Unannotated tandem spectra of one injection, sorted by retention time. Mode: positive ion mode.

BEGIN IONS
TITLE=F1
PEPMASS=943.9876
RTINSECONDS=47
261.129 37
529.838 26
542.238 28
645.081 22
739.982 48
749.700 44
779.410 41
786.293 23
834.767 27
859.315 13
923.008 13
943.991 100
END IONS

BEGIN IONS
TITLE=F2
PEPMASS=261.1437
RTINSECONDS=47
130.050 41
132.104 56
143.107 43
144.078 44
160.990 40
176.057 47
188.073 40
189.128 39
198.117 42
237.072 44
242.162 45
243.133 100
249.296 40
261.145 48
END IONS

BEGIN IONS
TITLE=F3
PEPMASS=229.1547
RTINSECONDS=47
116.068 36
116.946 37
118.088 43
128.950 39
158.956 38
163.943 33
183.012 44
183.111 70
185.153 38
186.961 47
225.971 43
227.067 33
227.094 35
229.153 100
END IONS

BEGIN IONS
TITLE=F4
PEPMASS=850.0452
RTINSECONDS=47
227.926 42
236.968 51
368.969 48
403.942 37
451.950 60
531.287 41
563.955 38
586.923 36
595.998 51
627.017 45
675.973 100
708.045 54
808.009 95
850.046 84
END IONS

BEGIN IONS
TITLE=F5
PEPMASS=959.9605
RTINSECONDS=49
117.986 32
146.060 35
149.182 31
205.102 29
466.988 40
544.725 27
607.991 27
653.831 23
671.898 27
720.081 25
738.884 23
772.994 38
958.039 31
959.969 100
END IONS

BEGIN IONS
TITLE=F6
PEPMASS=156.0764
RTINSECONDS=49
93.041 49
110.072 61
112.074 100
113.965 31
138.072 67
156.079 93
END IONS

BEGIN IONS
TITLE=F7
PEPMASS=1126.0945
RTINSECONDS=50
95.132 26
146.059 100
159.074 28
188.066 49
205.093 84
205.202 30
206.100 37
209.095 25
780.749 24
868.352 29
922.009 66
923.017 28
927.281 23
944.953 26
END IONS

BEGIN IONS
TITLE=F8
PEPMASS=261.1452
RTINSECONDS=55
118.064 33
132.104 33
143.992 30
144.083 30
202.038 28
204.024 27
215.133 36
219.030 32
219.053 29
225.131 61
242.152 30
243.136 63
244.115 33
261.142 100
END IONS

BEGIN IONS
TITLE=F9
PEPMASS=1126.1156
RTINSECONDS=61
136.068 26
188.073 100
198.075 27
205.048 24
205.098 54
668.559 27
757.245 28
777.478 26
845.359 24
860.932 29
921.995 36
922.065 59
928.337 31
943.990 29
END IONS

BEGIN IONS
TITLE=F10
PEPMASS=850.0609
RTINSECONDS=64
129.054 19
191.046 23
337.946 23
340.821 23
540.177 20
541.431 22
660.980 22
661.584 23
675.977 20
729.129 24
807.992 100
808.994 35
840.533 22
850.053 54
END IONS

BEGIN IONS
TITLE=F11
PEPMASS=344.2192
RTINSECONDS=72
110.093 62
129.050 52
147.943 41
185.002 32
211.100 43
231.134 40
231.173 100
235.026 37
267.172 32
290.884 29
309.240 62
310.154 56
327.185 25
328.215 43
END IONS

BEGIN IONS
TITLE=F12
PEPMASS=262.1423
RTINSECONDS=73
101.937 22
132.103 100
133.085 30
133.112 39
143.014 22
164.918 37
170.059 30
170.119 38
173.080 20
188.062 22
198.117 36
205.100 33
225.146 32
243.137 35
END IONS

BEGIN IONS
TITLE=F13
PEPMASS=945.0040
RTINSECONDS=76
188.068 78
205.157 13
391.105 93
559.930 100
600.906 22
793.407 73
830.907 56
839.748 82
904.592 80
916.218 53
924.429 49
942.421 40
END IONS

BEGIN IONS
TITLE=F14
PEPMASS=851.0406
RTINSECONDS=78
228.906 41
257.939 43
320.912 38
355.973 44
393.660 27
431.948 41
451.955 46
500.167 46
543.963 26
641.886 31
808.006 100
809.010 65
820.078 45
820.825 40
END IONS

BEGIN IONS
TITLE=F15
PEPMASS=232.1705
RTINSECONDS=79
82.950 31
136.916 23
137.163 29
165.942 43
173.985 30
183.112 47
197.034 22
220.931 62
221.041 58
230.152 100
END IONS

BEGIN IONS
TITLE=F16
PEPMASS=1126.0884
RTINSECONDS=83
188.071 100
205.098 45
207.016 26
209.118 33
261.055 24
511.478 24
586.735 28
720.631 29
775.603 25
922.012 55
923.012 40
924.073 28
986.976 25
1029.875 28
END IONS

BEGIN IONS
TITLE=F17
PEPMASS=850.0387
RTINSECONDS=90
244.154 33
255.115 45
310.884 33
339.969 44
371.923 55
388.995 32
411.929 31
471.969 37
665.547 35
694.558 35
806.275 34
807.993 91
850.032 100
850.042 55
END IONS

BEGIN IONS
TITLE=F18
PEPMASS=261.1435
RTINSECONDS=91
130.963 14
131.001 17
132.102 61
182.942 18
188.073 24
198.104 19
201.123 17
205.094 17
213.984 15
230.206 18
237.011 15
244.116 41
259.111 15
261.144 100
END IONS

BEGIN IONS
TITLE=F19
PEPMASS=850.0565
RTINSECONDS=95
161.031 22
167.945 30
238.960 19
319.943 17
336.028 18
472.012 16
489.863 24
639.452 25
644.359 17
677.067 19
787.013 24
807.997 71
809.019 17
850.052 100
END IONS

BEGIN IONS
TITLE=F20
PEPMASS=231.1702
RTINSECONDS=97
104.054 55
116.071 81
118.084 41
143.961 44
169.017 42
169.973 44
171.996 60
183.117 52
184.112 48
194.967 27
229.115 82
229.152 100
229.222 37
231.166 83
END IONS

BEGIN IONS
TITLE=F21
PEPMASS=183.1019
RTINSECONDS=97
84.883 10
113.957 33
139.961 11
141.959 100
159.972 34
163.047 28
END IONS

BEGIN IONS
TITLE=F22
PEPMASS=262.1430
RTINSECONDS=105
130.053 44
132.098 78
134.104 46
135.055 39
144.181 36
176.203 47
183.111 48
198.114 73
243.076 42
244.115 100
244.231 56
245.122 50
254.045 45
262.146 66
END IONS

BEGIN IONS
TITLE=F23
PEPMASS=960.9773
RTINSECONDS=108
206.047 67
518.787 59
532.948 44
544.910 57
597.822 50
693.934 63
766.352 70
783.532 50
800.025 52
811.465 100
825.969 59
864.345 82
957.965 74
960.989 82
END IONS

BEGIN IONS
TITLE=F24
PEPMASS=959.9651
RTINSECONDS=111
191.961 34
265.937 30
373.917 30
389.882 29
610.177 28
619.147 38
691.817 31
774.013 32
832.446 36
863.620 30
875.516 43
925.586 35
958.000 27
959.963 100
END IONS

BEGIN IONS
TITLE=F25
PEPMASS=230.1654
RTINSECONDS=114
115.860 29
116.070 100
118.083 59
169.077 54
183.119 45
183.166 53
184.123 45
185.107 34
186.904 15
191.936 32
211.094 6
215.194 16
228.199 39
END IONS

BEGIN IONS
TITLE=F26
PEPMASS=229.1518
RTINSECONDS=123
116.069 100
118.090 17
131.926 23
169.049 26
169.974 11
183.114 40
184.117 27
185.159 23
186.953 24
211.112 9
211.238 3
212.117 21
END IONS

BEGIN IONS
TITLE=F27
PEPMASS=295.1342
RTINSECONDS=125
103.065 57
120.083 49
121.082 48
130.053 42
136.073 100
166.085 47
185.983 44
196.979 43
198.880 42
234.947 43
257.243 86
277.125 72
278.131 45
293.135 49
END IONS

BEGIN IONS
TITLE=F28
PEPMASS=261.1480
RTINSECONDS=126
116.067 34
130.046 35
132.102 100
133.087 53
162.078 37
198.124 33
202.058 43
205.091 38
215.977 36
220.960 33
223.099 34
244.119 69
245.087 35
245.117 36
END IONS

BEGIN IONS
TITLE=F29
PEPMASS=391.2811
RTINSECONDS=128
115.045 48
149.020 100
150.029 51
167.041 37
236.937 40
240.097 54
243.135 48
277.995 23
279.151 52
285.932 21
287.202 43
330.147 34
375.234 37
389.238 40
END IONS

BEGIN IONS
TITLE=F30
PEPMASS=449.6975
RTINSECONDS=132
110.070 100
188.048 24
211.106 26
227.112 28
241.081 28
253.097 33
341.655 45
344.652 38
366.949 28
388.202 38
388.681 25
390.079 28
432.189 34
449.698 25
END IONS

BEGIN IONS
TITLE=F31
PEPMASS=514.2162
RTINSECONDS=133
234.093 54
235.081 60
302.169 53
375.015 67
393.167 63
397.159 54
409.183 51
428.204 64
458.434 76
487.676 56
503.502 87
508.027 69
510.470 100
512.550 76
END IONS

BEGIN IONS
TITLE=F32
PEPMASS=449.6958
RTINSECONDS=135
110.081 49
133.998 49
183.110 57
283.126 46
313.109 45
322.132 45
380.182 58
399.184 45
412.123 49
415.938 61
432.167 47
441.188 56
447.258 46
449.698 100
END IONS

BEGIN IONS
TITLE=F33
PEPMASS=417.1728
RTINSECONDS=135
192.855 45
203.112 39
233.156 45
320.149 39
343.165 47
352.164 57
362.332 37
378.422 57
381.186 35
384.162 37
395.138 55
406.699 41
409.670 33
417.174 100
END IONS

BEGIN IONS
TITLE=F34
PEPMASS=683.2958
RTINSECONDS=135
157.050 29
224.099 23
373.079 27
555.151 38
566.614 41
574.210 34
576.698 36
597.175 34
600.233 42
679.902 27
680.084 33
680.302 34
681.585 43
683.292 100
END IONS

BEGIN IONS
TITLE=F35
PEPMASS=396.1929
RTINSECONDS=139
169.126 53
172.989 55
190.876 79
204.112 51
235.105 55
247.142 45
268.272 55
269.104 47
283.179 49
301.170 53
357.717 48
368.839 58
370.025 73
385.685 100
END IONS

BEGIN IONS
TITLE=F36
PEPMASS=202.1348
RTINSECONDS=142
96.046 36
115.064 40
127.059 59
133.972 20
143.990 39
149.988 18
158.012 62
158.082 46
183.109 34
186.121 51
188.079 100
199.996 38
END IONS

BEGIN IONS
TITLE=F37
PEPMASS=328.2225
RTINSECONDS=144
120.079 100
136.082 41
153.127 45
212.087 47
212.145 54
222.840 44
233.068 44
249.036 48
280.126 48
285.303 45
286.272 42
306.694 51
312.792 54
326.174 44
END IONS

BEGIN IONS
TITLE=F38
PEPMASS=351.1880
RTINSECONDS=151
98.056 36
140.050 46
148.059 37
153.053 36
187.111 36
196.005 35
204.123 42
219.065 42
233.181 42
249.991 34
272.182 35
300.704 34
345.207 59
349.183 100
END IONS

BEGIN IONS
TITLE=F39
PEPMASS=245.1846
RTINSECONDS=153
113.070 8
129.070 9
132.101 22
139.039 9
143.999 10
177.044 9
189.997 9
197.130 34
199.178 18
210.060 10
215.057 9
225.140 12
243.131 22
245.187 100
END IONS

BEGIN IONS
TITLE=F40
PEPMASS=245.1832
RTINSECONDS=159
132.102 34
144.101 34
145.916 18
184.101 18
197.127 28
198.117 18
199.031 18
199.178 20
208.098 17
218.018 19
228.058 26
243.132 41
243.176 25
245.185 100
END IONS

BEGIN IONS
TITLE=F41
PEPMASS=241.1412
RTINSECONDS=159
94.108 42
130.062 30
130.096 31
132.102 33
144.104 39
156.071 42
194.942 33
197.133 100
205.088 25
207.134 36
218.995 46
224.051 25
236.107 35
239.119 32
END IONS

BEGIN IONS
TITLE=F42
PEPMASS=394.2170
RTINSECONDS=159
136.077 40
188.103 41
213.155 43
230.118 51
237.121 41
257.138 44
265.113 40
313.683 57
329.262 48
348.161 48
375.254 46
379.193 40
379.658 40
394.222 100
END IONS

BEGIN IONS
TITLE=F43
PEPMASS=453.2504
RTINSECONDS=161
120.085 83
139.063 71
145.882 67
227.091 80
319.156 94
325.168 71
357.217 83
393.131 76
397.972 82
403.194 74
403.958 88
413.259 74
447.973 92
448.230 100
END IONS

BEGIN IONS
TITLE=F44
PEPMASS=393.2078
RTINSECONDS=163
116.068 18
117.103 18
129.095 17
247.130 17
261.125 16
263.118 16
279.158 17
297.125 17
300.273 16
335.040 19
367.858 17
371.198 18
376.678 22
393.211 100
END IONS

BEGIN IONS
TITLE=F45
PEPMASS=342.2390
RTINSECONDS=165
116.072 61
157.112 67
181.055 89
199.096 61
200.139 65
209.095 79
211.144 83
227.171 100
243.299 71
249.809 62
267.123 70
323.219 62
325.090 68
340.670 88
END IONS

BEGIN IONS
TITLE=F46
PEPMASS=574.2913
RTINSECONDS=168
167.067 45
200.060 50
213.120 96
233.105 50
269.163 70
402.819 50
529.838 53
551.056 64
568.098 53
568.653 49
571.566 59
572.690 58
572.780 57
574.295 100
END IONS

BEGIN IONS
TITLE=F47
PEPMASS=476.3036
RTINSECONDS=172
149.107 56
170.062 62
212.099 54
213.126 55
249.158 58
279.118 62
354.173 57
415.248 61
430.233 73
443.033 61
459.325 58
463.172 59
466.992 59
476.308 100
END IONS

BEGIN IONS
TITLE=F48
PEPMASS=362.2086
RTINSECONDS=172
169.142 43
196.125 44
199.146 68
201.126 100
203.115 44
213.024 54
231.114 96
244.138 43
247.148 57
288.161 47
298.162 50
311.688 43
317.129 45
356.653 56
END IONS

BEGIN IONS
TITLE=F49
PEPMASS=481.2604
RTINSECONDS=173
241.072 6
247.139 6
279.175 6
283.089 6
314.668 6
323.330 6
379.212 7
431.241 7
441.531 8
455.231 7
473.258 6
475.148 8
477.011 6
481.264 100
END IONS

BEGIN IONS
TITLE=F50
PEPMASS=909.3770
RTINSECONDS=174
183.211 52
213.062 49
245.187 61
310.985 63
505.147 51
562.250 50
638.260 52
650.314 49
736.208 49
860.401 50
897.358 68
905.784 57
905.964 66
909.388 100
END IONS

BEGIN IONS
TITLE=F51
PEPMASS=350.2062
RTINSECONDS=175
103.053 44
120.084 59
157.132 54
166.085 100
185.128 46
205.097 45
205.120 45
237.125 86
241.071 45
288.138 64
320.103 45
322.082 45
345.130 43
348.150 46
END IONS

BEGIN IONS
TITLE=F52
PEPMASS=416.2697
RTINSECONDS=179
110.066 67
111.079 64
155.845 83
164.990 60
205.090 60
218.077 63
223.072 61
241.075 67
244.085 67
290.137 55
323.112 55
343.232 69
389.717 63
401.164 100
END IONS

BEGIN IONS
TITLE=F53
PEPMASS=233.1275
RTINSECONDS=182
116.061 33
117.052 31
130.067 28
132.074 32
159.066 69
159.094 34
160.095 31
174.093 40
189.076 31
190.041 36
213.085 31
215.060 28
216.102 100
217.107 31
END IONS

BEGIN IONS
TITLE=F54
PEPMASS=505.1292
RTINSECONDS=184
193.159 17
209.154 16
211.170 24
213.039 19
219.083 16
228.175 17
424.875 20
430.237 22
434.861 19
495.584 22
497.940 18
500.247 18
500.341 19
505.131 100
END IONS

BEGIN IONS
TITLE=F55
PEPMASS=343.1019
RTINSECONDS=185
91.055 36
140.003 40
140.048 37
168.043 39
181.052 100
185.163 34
199.107 36
213.158 36
218.165 36
219.092 34
265.126 37
276.051 40
285.139 40
320.089 42
END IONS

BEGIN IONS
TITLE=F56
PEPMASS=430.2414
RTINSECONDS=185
99.042 24
153.095 26
161.122 27
209.959 25
226.947 22
252.060 21
265.146 22
300.197 22
317.101 24
320.014 20
321.208 20
324.197 31
356.837 21
430.240 100
END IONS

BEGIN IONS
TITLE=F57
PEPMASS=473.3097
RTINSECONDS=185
103.055 67
124.101 55
169.092 46
192.076 52
193.071 59
213.154 49
246.137 100
316.106 47
341.219 88
355.234 65
413.284 73
414.693 60
470.733 52
471.283 51
END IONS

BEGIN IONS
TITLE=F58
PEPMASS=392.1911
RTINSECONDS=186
104.052 34
118.844 30
149.031 31
150.025 33
160.062 32
167.033 29
172.062 46
189.061 47
229.116 31
260.151 100
261.156 40
269.813 41
365.175 29
368.232 36
END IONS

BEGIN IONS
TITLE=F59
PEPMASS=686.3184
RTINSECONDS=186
233.084 42
239.123 44
250.946 45
269.076 46
343.106 43
355.170 44
429.103 42
470.245 42
612.653 50
682.879 62
683.316 53
683.996 57
684.400 50
686.322 100
END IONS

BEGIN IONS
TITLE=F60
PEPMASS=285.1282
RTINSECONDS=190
127.079 14
189.093 13
193.068 14
198.053 13
215.197 14
233.126 15
253.151 13
255.713 20
257.246 13
265.182 15
269.141 14
283.200 15
283.287 16
285.130 100
END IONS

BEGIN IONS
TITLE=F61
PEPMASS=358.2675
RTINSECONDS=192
199.184 56
200.187 31
216.126 30
217.064 23
227.176 100
228.196 24
245.186 33
250.160 27
255.109 28
301.094 24
310.095 30
317.038 25
319.135 23
341.236 25
END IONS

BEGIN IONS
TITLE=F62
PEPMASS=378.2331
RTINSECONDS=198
141.003 55
153.095 51
165.015 54
171.102 100
191.069 60
205.091 48
214.112 46
218.138 44
219.152 48
231.089 46
247.147 52
248.145 98
311.010 44
343.235 45
END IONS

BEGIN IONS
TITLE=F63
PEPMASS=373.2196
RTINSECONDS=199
99.937 39
109.097 50
133.098 40
135.122 43
175.143 48
211.170 100
216.141 47
217.137 44
226.156 58
241.075 45
245.187 54
275.160 45
276.775 51
326.128 45
END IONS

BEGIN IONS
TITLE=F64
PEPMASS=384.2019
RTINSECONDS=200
163.045 36
201.114 50
211.204 45
229.117 38
253.135 39
253.271 58
265.142 45
323.237 43
343.954 42
353.110 63
367.441 42
369.237 43
373.721 68
384.201 100
END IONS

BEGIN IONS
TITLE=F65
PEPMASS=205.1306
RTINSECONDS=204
118.048 11
119.086 12
148.010 13
156.054 9
163.940 12
164.142 11
175.026 11
175.833 11
176.086 12
178.122 22
187.059 16
189.133 11
193.087 10
205.131 100
END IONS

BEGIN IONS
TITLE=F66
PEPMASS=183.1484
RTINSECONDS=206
97.971 11
122.063 17
139.079 14
141.957 15
143.055 18
143.992 14
145.102 14
147.082 15
155.101 16
156.137 100
157.140 11
170.062 11
181.073 14
183.149 28
END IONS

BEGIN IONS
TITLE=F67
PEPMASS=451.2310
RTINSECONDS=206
120.094 39
160.128 39
161.119 41
179.102 50
306.140 44
309.142 39
331.092 42
358.090 49
382.179 45
429.238 38
431.274 40
448.216 37
449.272 41
451.235 100
END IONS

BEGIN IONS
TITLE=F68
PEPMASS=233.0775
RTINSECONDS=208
76.045 20
119.933 23
122.951 6
147.082 31
148.893 7
157.075 19
163.014 17
190.969 19
191.137 20
216.068 18
231.097 16
233.078 100
END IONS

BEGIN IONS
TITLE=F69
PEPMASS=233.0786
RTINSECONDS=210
135.101 8
142.081 7
146.043 9
154.039 7
159.064 8
180.107 8
188.062 6
189.945 7
192.963 9
196.939 8
217.146 7
218.933 6
221.787 7
233.079 100
END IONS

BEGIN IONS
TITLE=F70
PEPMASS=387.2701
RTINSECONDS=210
98.060 38
109.035 26
113.036 42
178.086 27
205.128 100
211.114 33
233.059 27
286.171 27
289.958 37
301.115 30
327.156 26
346.162 27
349.231 41
365.201 40
END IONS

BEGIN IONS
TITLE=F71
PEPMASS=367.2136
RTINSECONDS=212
186.091 78
205.128 88
261.139 78
293.118 83
309.156 64
310.182 64
321.771 73
328.370 73
329.225 86
345.225 66
365.139 100
365.172 86
365.228 68
365.658 78
END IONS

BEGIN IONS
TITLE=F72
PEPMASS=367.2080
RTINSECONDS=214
124.052 24
135.071 23
164.042 26
193.048 30
193.142 26
231.070 23
239.025 24
284.685 26
317.083 25
317.197 30
353.117 24
361.200 30
365.189 65
367.208 100
END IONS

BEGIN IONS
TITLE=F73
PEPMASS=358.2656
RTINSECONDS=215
155.048 49
157.050 38
199.144 100
201.131 41
244.097 42
253.084 46
257.048 40
260.204 40
281.183 42
301.149 47
315.147 44
317.916 42
328.154 42
358.265 60
END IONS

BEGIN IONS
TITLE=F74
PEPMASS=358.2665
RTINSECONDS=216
108.954 40
160.134 44
171.149 87
173.088 37
199.152 100
239.080 61
241.953 35
247.076 31
285.061 40
299.142 49
301.204 32
306.122 42
306.760 33
307.112 29
END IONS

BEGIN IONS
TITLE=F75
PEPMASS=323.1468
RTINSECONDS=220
75.095 23
130.823 10
140.911 17
166.987 15
185.991 19
281.754 17
287.161 19
289.253 12
301.038 19
320.277 16
321.159 16
321.181 18
321.238 19
323.145 100
END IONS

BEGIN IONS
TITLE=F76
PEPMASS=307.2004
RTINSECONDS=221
120.080 100
160.133 23
161.139 53
177.985 36
178.210 4
181.041 22
213.111 31
217.113 22
233.159 18
249.148 36
261.116 28
265.051 39
269.084 33
305.141 44
END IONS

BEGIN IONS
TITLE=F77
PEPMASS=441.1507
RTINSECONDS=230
147.971 22
169.020 25
203.041 26
236.095 28
243.740 24
250.129 26
292.086 28
324.827 24
329.847 22
342.045 22
422.224 23
425.235 23
432.882 24
441.151 100
END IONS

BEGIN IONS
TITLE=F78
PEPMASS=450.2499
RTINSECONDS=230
137.088 40
147.041 39
211.030 30
211.134 38
293.208 100
295.214 44
361.215 35
367.143 33
369.144 37
388.029 28
407.959 30
409.790 41
417.245 27
448.297 27
END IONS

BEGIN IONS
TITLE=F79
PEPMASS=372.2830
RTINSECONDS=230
160.085 34
161.139 47
185.165 32
192.932 34
213.159 100
213.239 41
215.030 44
263.120 31
273.215 32
327.127 38
329.941 29
348.052 32
349.974 29
369.228 32
END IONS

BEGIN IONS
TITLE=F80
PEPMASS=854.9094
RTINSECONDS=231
226.120 100
310.339 50
427.191 50
613.199 50
684.726 55
722.364 50
764.033 54
810.795 51
824.059 56
827.932 57
832.916 53
837.874 79
852.130 64
852.578 66
END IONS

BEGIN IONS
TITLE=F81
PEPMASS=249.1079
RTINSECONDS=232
121.889 19
122.063 16
149.112 18
153.080 20
183.109 19
206.041 31
220.109 22
221.129 21
231.097 26
232.971 19
233.123 19
244.104 17
246.854 16
249.109 100
END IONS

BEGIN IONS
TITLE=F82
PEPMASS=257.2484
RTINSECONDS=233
103.075 81
149.126 68
157.130 72
177.833 60
199.062 100
205.023 58
211.065 86
221.156 81
237.222 77
239.148 77
240.238 79
242.173 65
255.112 67
255.150 61
END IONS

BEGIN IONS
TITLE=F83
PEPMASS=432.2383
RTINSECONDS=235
94.044 74
109.097 74
110.102 62
155.106 65
173.023 71
177.006 71
177.091 65
221.132 64
246.144 88
289.192 93
294.236 69
311.217 67
408.205 64
432.241 100
END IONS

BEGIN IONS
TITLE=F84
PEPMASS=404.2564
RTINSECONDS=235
138.816 31
160.136 64
173.114 27
217.102 29
217.133 48
245.131 100
285.148 29
291.172 41
315.915 27
321.343 27
359.228 27
384.337 29
397.277 27
401.234 30
END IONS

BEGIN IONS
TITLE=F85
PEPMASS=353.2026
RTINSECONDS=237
134.997 16
135.120 16
143.093 13
183.098 14
237.115 12
240.162 16
279.121 11
284.168 16
313.197 11
333.199 13
345.684 15
351.214 100
351.421 14
353.202 19
END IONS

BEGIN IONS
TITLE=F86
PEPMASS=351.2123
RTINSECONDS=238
110.939 27
166.065 29
205.148 26
211.132 27
237.023 26
272.215 27
283.729 29
295.231 26
313.708 30
348.747 31
349.168 28
349.199 61
349.237 28
351.211 100
END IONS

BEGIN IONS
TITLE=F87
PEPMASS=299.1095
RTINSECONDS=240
125.125 35
176.988 31
212.168 30
239.237 46
254.175 35
257.247 34
258.921 37
266.219 29
274.050 40
277.929 30
290.287 31
297.150 43
297.246 32
299.110 100
END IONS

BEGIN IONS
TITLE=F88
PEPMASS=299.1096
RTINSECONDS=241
104.066 11
133.066 12
190.087 11
229.087 11
240.091 14
254.168 14
257.256 31
261.133 11
265.048 14
279.139 20
282.189 11
296.889 11
297.149 11
299.107 100
END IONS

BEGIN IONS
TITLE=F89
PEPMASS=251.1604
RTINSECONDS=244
123.075 23
157.122 25
181.113 28
185.031 33
193.007 26
211.005 17
214.911 24
235.204 31
249.151 39
249.196 12
251.163 100
END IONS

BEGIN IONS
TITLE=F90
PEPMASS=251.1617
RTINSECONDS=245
193.027 5
211.097 9
232.974 20
233.105 10
233.151 15
249.149 14
251.163 100
END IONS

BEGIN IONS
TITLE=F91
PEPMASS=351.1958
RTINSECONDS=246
134.935 49
184.996 91
235.099 57
241.076 51
253.164 48
277.216 38
293.016 54
293.152 82
324.917 68
331.284 55
333.977 23
349.152 55
349.180 58
349.206 100
END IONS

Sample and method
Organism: Homo sapiens
Acquired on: maXis
Preparation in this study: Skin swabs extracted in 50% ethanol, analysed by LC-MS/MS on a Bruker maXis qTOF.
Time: day 1
Material: facial skin swab
Title: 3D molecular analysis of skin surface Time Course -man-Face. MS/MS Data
